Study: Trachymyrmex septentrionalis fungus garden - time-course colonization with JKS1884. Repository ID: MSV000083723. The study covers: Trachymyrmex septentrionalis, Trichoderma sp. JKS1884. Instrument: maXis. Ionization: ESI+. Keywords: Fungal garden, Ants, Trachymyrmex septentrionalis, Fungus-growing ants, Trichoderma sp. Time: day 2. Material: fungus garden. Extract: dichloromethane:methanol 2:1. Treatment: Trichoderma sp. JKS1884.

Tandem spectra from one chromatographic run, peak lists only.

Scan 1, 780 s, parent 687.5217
115.9691 (7), 165.0616 (5), 359.9915 (5), 415.9736 (5), 432.9793 (5), 457.9999 (5), 478.9848 (5), 520.0107 (7), 540.0103 (60), 541.0010 (11), 582.0079 (26), 602.0269 (100), 603.0290 (12), 617.4899 (5), 622.0309 (15), 638.9976 (11), 639.9842 (7), 648.4865 (12), 648.9836 (47), 649.4882 (7), 649.9872 (12), 650.5059 (5), 650.9667 (6), 657.9911 (6), 658.0295 (6), 675.9621 (10), 677.9879 (5), 678.2194 (5)

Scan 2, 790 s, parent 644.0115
206.9716 (5), 218.9063 (5), 245.0435 (6), 271.9895 (5), 343.9838 (5), 352.0354 (5), 450.8487 (5), 455.9916 (8), 456.8409 (5), 477.9795 (7), 479.9926 (6), 518.0136 (11), 526.9159 (5), 540.0415 (5), 562.0133 (9), 581.9628 (5), 582.0189 (7), 602.0267 (69), 603.0300 (15), 638.0016 (7), 640.9984 (9), 641.9971 (7), 644.0098 (100)

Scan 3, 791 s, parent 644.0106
146.0025 (5), 156.9891 (5), 175.9893 (5), 244.9456 (4), 266.9226 (4), 270.0148 (8), 280.9780 (4), 308.9842 (5), 320.9329 (4), 337.2051 (7), 339.0204 (7), 350.9642 (5), 371.9726 (12), 393.9721 (8), 426.7759 (5), 455.9870 (7), 499.9106 (5), 518.0132 (10), 520.0176 (5), 538.0161 (5), 540.0004 (6), 562.0135 (7), 582.0202 (19), 601.9305 (7), 601.9693 (6), 602.0216 (69), 603.0270 (20), 644.0124 (100)

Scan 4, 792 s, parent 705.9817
138.9969 (6), 191.0006 (6), 318.1246 (7), 481.9107 (5), 540.0100 (17), 542.0095 (5), 582.0239 (9), 583.0132 (6), 601.9410 (6), 602.0194 (40), 603.0309 (10), 622.0211 (13), 623.5984 (7), 644.0178 (100), 645.0190 (17), 648.5894 (6), 657.9789 (8), 678.0031 (6), 703.9611 (6), 705.9795 (73)

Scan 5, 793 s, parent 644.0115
246.8996 (5), 264.9267 (5), 287.9385 (5), 287.9625 (5), 349.9437 (4), 357.1890 (4), 462.8559 (4), 468.9099 (4), 476.0032 (5), 505.6723 (4), 512.5721 (6), 521.9930 (6), 540.0031 (6), 542.0057 (7), 561.9877 (5), 582.0150 (4), 583.9834 (4), 602.0208 (54), 603.0208 (8), 603.0480 (7), 617.9717 (6), 622.0220 (6), 639.9615 (4), 641.5144 (4), 641.9772 (6), 644.0113 (100)

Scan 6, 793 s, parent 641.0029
387.8640 (6), 393.9693 (6), 477.9770 (6), 519.9874 (8), 540.0143 (11), 541.9844 (6), 562.0342 (8), 582.0151 (13), 602.0228 (100), 603.0282 (16), 631.0054 (6), 637.9683 (6), 640.9992 (19)

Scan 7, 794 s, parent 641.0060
267.0296 (4), 290.9250 (5), 455.9852 (5), 540.0117 (8), 562.0141 (14), 582.0239 (7), 602.0286 (100), 603.0280 (21), 637.9916 (5), 638.9562 (5), 641.0050 (16)

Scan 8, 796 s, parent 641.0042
225.9675 (6), 288.0166 (6), 318.7733 (5), 404.9375 (6), 486.7871 (5), 518.0076 (10), 538.0012 (6), 540.0096 (4), 545.1241 (5), 562.0119 (7), 582.0129 (6), 601.7784 (5), 601.9117 (5), 602.0248 (100), 603.0216 (13), 604.0306 (5), 622.0118 (5)

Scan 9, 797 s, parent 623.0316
269.9371 (4), 287.9467 (5), 289.9434 (7), 290.9261 (4), 291.9392 (4), 311.9465 (4), 329.9580 (4), 331.9533 (12), 333.9504 (5), 351.9591 (9), 353.9553 (5), 373.9624 (4), 393.9698 (23), 395.9662 (5), 413.9761 (14), 415.9709 (14), 455.9875 (21), 457.9825 (7), 475.9925 (21), 477.9888 (38), 478.9857 (5), 540.0052 (100), 541.0090 (13), 558.0158 (33), 559.0183 (4), 623.0310 (90)

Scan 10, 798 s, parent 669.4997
415.9695 (4), 540.0025 (5), 602.0197 (14), 622.0302 (100), 623.0323 (21)

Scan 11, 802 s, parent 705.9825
120.9797 (6), 125.9967 (7), 367.9995 (6), 390.9716 (6), 426.8882 (7), 449.9208 (6), 455.9855 (7), 489.9433 (5), 518.0089 (8), 582.0121 (23), 602.0244 (43), 603.0319 (8), 604.0477 (5), 622.0332 (9), 639.9950 (5), 644.0128 (100), 644.1152 (5), 645.0193 (19), 659.9498 (8), 686.0001 (5), 705.9825 (74)

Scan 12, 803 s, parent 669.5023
268.0111 (5), 290.0279 (4), 351.9677 (9), 352.9411 (4), 396.9606 (3), 411.9826 (3), 415.9723 (6), 435.9825 (3), 457.9793 (4), 477.9870 (10), 520.0048 (4), 540.0057 (22), 602.0261 (17), 622.0292 (100), 622.9890 (6), 623.0385 (31), 624.0541 (8), 640.9901 (5), 641.5104 (3)

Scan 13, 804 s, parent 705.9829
275.9326 (5), 376.9341 (4), 414.9620 (4), 487.7193 (4), 537.1135 (4), 540.0033 (5), 562.0067 (5), 582.0250 (10), 591.9909 (4), 602.0218 (29), 603.0347 (12), 622.0332 (14), 637.9755 (5), 638.2983 (4), 644.0096 (100), 645.0059 (9), 651.9157 (4), 685.9790 (15), 705.9837 (40)

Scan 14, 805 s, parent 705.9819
125.9868 (6), 311.9453 (4), 324.0420 (5), 415.9634 (4), 498.0199 (5), 582.0150 (12), 602.0228 (56), 603.0203 (16), 603.0728 (8), 622.0346 (5), 644.0127 (100), 645.0139 (21), 659.9781 (6), 705.9777 (36)

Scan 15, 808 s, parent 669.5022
539.9961 (6), 565.9221 (3), 602.0291 (12), 603.0225 (3), 622.0308 (100), 623.0348 (23), 624.0411 (5)

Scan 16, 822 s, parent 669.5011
239.9772 (3), 331.9680 (3), 393.8601 (3), 475.9930 (4), 477.9706 (3), 478.0032 (4), 500.7951 (3), 540.0000 (24), 558.0197 (4), 582.0086 (4), 583.0317 (4), 601.9528 (4), 602.0204 (9), 608.9666 (3), 621.9254 (4), 622.0313 (100), 623.0240 (20), 624.0371 (7), 640.9997 (3)

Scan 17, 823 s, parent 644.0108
185.9527 (5), 185.9776 (6), 238.8832 (6), 239.9568 (6), 249.8644 (6), 318.9394 (6), 351.9510 (5), 372.0473 (7), 456.0043 (6), 466.9691 (5), 517.9897 (5), 520.0229 (7), 521.9868 (8), 538.0275 (5), 539.9898 (9), 552.5575 (5), 562.0043 (6), 582.0229 (18), 602.0228 (89), 603.0323 (9), 617.9637 (5), 619.9685 (6), 622.0402 (7), 635.9862 (5), 637.9786 (7), 639.9613 (6), 641.0173 (7), 644.0116 (100)

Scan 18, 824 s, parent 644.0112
220.9328 (6), 228.9692 (6), 269.9437 (6), 355.9630 (5), 372.9265 (5), 517.9939 (6), 519.0171 (9), 538.0153 (9), 539.9996 (6), 542.0405 (6), 563.9664 (6), 582.0140 (14), 599.9590 (6), 602.0272 (89), 619.9622 (10), 620.9227 (6), 637.9475 (6), 639.9799 (12), 644.0056 (100)

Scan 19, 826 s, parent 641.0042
456.9929 (6), 459.9812 (4), 477.9931 (8), 503.7193 (4), 517.9950 (6), 520.0011 (5), 538.0209 (8), 540.0198 (4), 558.7743 (4), 581.9112 (4), 582.0212 (5), 602.0201 (100), 603.0242 (22), 637.9566 (6), 637.9927 (5), 641.0046 (17)

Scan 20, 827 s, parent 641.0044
268.0770 (3), 330.9922 (3), 347.1031 (3), 414.9670 (3), 424.8156 (3), 451.8445 (3), 472.9685 (3), 477.9948 (4), 518.0130 (3), 519.9974 (3), 538.0261 (4), 539.0203 (4), 539.9964 (8), 582.0208 (6), 583.0263 (3), 602.0232 (100), 603.0283 (16), 604.0282 (5), 640.9999 (17)

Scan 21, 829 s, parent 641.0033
164.0099 (4), 248.9864 (4), 290.9234 (5), 316.0757 (5), 360.8808 (4), 455.9739 (5), 517.9937 (6), 518.0449 (5), 528.0754 (4), 540.0123 (7), 561.9906 (3), 582.0186 (8), 583.0594 (4), 589.4476 (3), 601.8826 (4), 601.9316 (6), 602.0197 (100), 603.0225 (16), 622.0197 (4)

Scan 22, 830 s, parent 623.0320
269.9375 (5), 287.9463 (4), 289.9417 (8), 290.9265 (4), 291.9377 (4), 329.9548 (4), 331.9532 (12), 333.9470 (4), 351.9594 (7), 353.9543 (5), 393.9692 (23), 395.9647 (4), 413.9759 (17), 415.9722 (14), 455.9867 (21), 457.9821 (6), 475.9928 (24), 477.9879 (38), 478.9889 (4), 540.0051 (100), 541.0067 (11), 558.0151 (34), 559.0204 (5), 623.0319 (96)

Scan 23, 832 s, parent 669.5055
287.9587 (4), 330.9342 (4), 521.0175 (5), 540.0023 (9), 558.0132 (7), 602.0346 (16), 603.0270 (12), 622.0317 (100), 623.0308 (24), 624.0441 (4)

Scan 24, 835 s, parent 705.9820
120.9881 (7), 477.9867 (6), 489.9471 (6), 579.9809 (6), 582.0377 (7), 601.9417 (6), 602.0204 (51), 603.0220 (6), 621.9728 (11), 622.0317 (15), 631.0016 (6), 643.9371 (7), 644.0084 (100), 645.0160 (10), 646.7227 (6), 648.9869 (5), 657.9760 (13), 685.9756 (8), 687.9847 (7), 705.9874 (64)

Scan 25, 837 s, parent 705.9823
182.0416 (4), 289.9765 (4), 443.1608 (5), 518.0072 (4), 535.7155 (5), 540.0010 (4), 562.0359 (4), 581.9998 (5), 582.0320 (9), 602.0319 (42), 603.0307 (5), 616.9606 (4), 622.0172 (11), 637.9651 (5), 644.0072 (100), 645.0132 (23), 665.9673 (6), 666.2749 (4), 677.9911 (4), 685.9656 (12), 686.9852 (5), 695.9407 (4), 705.9850 (44)

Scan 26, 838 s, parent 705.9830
186.9699 (4), 393.9333 (4), 455.9846 (6), 497.9867 (6), 517.9858 (5), 518.0154 (7), 541.9957 (3), 581.9250 (4), 581.9999 (12), 586.1628 (4), 597.9828 (5), 602.0269 (40), 603.0192 (9), 622.0257 (5), 622.1824 (4), 637.9876 (5), 644.0040 (100), 645.0193 (13), 685.9720 (7)

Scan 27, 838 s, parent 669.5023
477.9804 (4), 539.9994 (4), 573.1923 (3), 602.0174 (12), 603.0082 (3), 622.0312 (100), 623.0336 (18), 641.0165 (3)
